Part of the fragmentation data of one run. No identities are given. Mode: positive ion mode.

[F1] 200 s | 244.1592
155.0656:12 156.0753:12 158.0564:35 159.0689:100 160.0822:12 172.0674:25 175.0627:11 184.0752:18 185.0863:19 210.0895:13

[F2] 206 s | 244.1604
156.0833:18 158.0600:16 159.0647:100 160.0774:20 162.0561:19 172.0737:76 184.0704:31 185.0778:37 198.0855:20 210.0959:16

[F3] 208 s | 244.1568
158.0563:16 159.0646:100 160.0809:16 162.0550:16 172.0746:78 173.0771:32 174.0591:12 175.0679:21 183.0627:13 198.0912:24

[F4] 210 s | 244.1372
158.0567:38 159.0669:100 162.0558:37 172.0751:58 175.0656:21 176.0663:24 184.0745:47 196.0755:17 216.1012:24 242.1480:25

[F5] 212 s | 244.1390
159.0660:99 160.0704:31 162.0560:51 172.0777:64 174.0520:77 184.0699:66 185.0834:47 197.0766:31 198.0885:50 242.1508:100

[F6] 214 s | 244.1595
146.0567:22 158.0564:45 159.0691:96 160.0746:33 172.0766:33 173.0797:29 175.0591:32 184.0772:100 185.0805:48 242.1543:24

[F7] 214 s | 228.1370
159.0691:12 162.0480:10 166.1222:10 172.0766:9 173.0696:11 177.0332:12 180.0568:16 184.0736:100 185.0807:36 186.0882:11

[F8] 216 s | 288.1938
159.0654:56 162.0533:19 172.0775:33 184.0728:36 198.0910:34 199.0954:20 270.1836:100 271.1894:18 286.1793:46 288.1969:49

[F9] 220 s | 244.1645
147.0656:8 159.0665:45 160.0704:8 172.0751:31 173.0784:8 175.0625:8 184.0747:13 185.0862:8 242.1512:9 244.1684:100

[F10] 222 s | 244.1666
146.0609:5 158.0619:5 159.0669:65 160.0683:7 172.0727:7 175.0650:5 184.0750:9 185.0799:9 242.1524:10 244.1693:100

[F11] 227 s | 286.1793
147.0597:14 159.0673:67 160.0881:13 162.0531:16 172.0731:55 184.0757:20 198.0877:27 268.1660:17 270.1821:44 286.1791:100

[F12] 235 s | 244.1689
159.0671:39 160.0700:7 172.0753:18 173.0786:5 175.0602:7 184.0733:15 185.0818:8 188.0726:4 242.1546:7 244.1695:100

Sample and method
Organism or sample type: Pseudomonas aeruginosa
Instrument: microTOF LC
Preparation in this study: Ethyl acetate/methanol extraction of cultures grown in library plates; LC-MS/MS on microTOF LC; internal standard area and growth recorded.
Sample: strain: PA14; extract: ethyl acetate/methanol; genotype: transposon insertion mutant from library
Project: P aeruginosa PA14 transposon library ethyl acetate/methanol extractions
